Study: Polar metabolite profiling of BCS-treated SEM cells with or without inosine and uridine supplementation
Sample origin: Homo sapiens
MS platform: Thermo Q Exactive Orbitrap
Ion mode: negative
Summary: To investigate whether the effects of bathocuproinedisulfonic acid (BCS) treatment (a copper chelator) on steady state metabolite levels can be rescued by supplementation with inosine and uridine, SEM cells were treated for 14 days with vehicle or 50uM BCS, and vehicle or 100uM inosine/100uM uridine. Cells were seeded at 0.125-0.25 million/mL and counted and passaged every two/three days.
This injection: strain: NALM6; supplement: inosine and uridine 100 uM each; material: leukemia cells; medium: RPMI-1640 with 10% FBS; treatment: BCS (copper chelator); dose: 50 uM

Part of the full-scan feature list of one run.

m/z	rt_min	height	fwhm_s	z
313.004	10.93	1.1e6	35	1
87.009	10.93	1.0e6	34	-
75.009	10.93	6.7e5	12	-
100.988	10.93	4.8e5	16	-
439.034	10.93	3.1e5	13	-
392.053	10.93	1.1e5	32	-
484.062	10.93	1.1e5	9	-
465.070	10.93	9.0e4	13	-
274.003	10.93	5.6e4	7	-
425.073	10.95	3.6e5	36	-
312.008	10.95	2.9e5	38	-
443.013	10.95	1.3e5	9	-
135.075	10.95	1.0e5	9	-
328.980	10.95	9.6e4	25	-
237.026	10.95	8.6e4	11	-
461.093	10.95	6.0e4	15	-
171.104	10.95	5.8e4	28	-
409.099	10.97	7.4e5	21	1
112.989	10.97	3.9e5	7	-
88.985	10.97	3.4e5	5	-
336.057	10.97	2.4e5	34	-
505.083	10.97	1.6e5	21	-
175.018	10.97	1.5e5	25	-
441.050	10.97	1.3e5	15	-
121.042	10.97	1.2e5	32	-
393.981	10.97	1.1e5	68	-
318.992	10.97	8.9e4	13	-
164.985	10.97	8.1e4	9	-
428.073	10.97	5.7e4	14	-
233.011	10.99	1.4e6	14	-
263.021	10.99	4.8e5	16	-
365.017	10.99	4.4e5	13	-
322.971	10.99	4.0e5	15	-
393.048	10.99	3.2e5	26	-
88.965	10.99	1.9e5	12	-
175.034	10.99	1.6e5	38	-
364.021	10.99	1.4e5	11	-
429.058	10.99	1.2e5	9	-
283.067	10.99	1.0e5	16	-
238.008	10.99	7.2e4	11	-
133.016	11.01	1.5e6	9	-
96.960	11.01	1.1e6	14	-
161.027	11.01	6.3e5	14	-
88.991	11.01	4.7e5	12	-
232.015	11.01	4.0e5	14	-
221.939	11.01	3.6e5	15	-
338.966	11.01	3.5e5	16	-
201.052	11.01	2.5e5	18	-
245.011	11.01	2.2e5	18	-
260.009	11.01	2.2e5	13	-
416.943	11.01	2.0e5	16	-
262.025	11.01	1.6e5	15	-
418.959	11.01	1.5e5	12	-
617.955	11.01	1.4e5	14	-
173.027	11.01	1.1e5	32	-
479.048	11.01	8.3e4	13	-
299.977	11.01	7.6e4	16	-
454.092	11.01	7.4e4	14	-
234.903	11.01	6.0e4	11	-
174.014	11.01	5.6e4	11	-
128.969	11.03	4.4e5	15	1
323.006	11.03	2.7e5	13	-
235.027	11.03	2.1e5	20	-
247.007	11.03	1.9e5	13	-
340.982	11.03	1.4e5	13	-
199.171	11.03	1.1e5	81	-
242.013	11.03	7.6e4	6	-
318.979	11.03	7.2e4	11	-
309.992	11.03	7.2e4	9	-
300.921	11.03	7.0e4	8	-
471.099	11.03	6.1e4	12	-
261.006	11.05	6.1e5	18	-
300.914	11.05	1.8e5	13	-
400.983	11.05	1.8e5	16	-
617.154	11.05	1.8e5	14	-
132.000	11.05	1.5e5	12	-
290.004	11.05	1.4e5	21	-
200.954	11.05	1.3e5	12	-
154.948	11.05	1.3e5	18	-
202.942	11.05	1.3e5	13	-
149.956	11.05	1.2e5	13	-
278.015	11.05	1.1e5	12	-
203.984	11.05	1.0e5	12	-
244.015	11.05	8.8e4	13	-
219.176	11.05	8.1e4	31	-
347.026	11.05	6.7e4	5	-
301.020	11.07	8.6e5	15	-
588.075	11.07	6.0e5	15	1
132.996	11.07	5.0e5	14	-
204.980	11.07	4.3e5	12	-
291.016	11.07	2.1e5	15	-
290.948	11.07	2.0e5	12	-
160.031	11.07	1.9e5	13	-
611.147	11.07	1.6e5	15	-
155.036	11.07	1.5e5	19	-
114.986	11.07	1.1e5	11	-
377.015	11.07	9.5e4	21	-
437.038	11.07	9.4e4	18	-
284.268	11.07	9.3e4	19	-
304.012	11.07	6.6e4	18	-
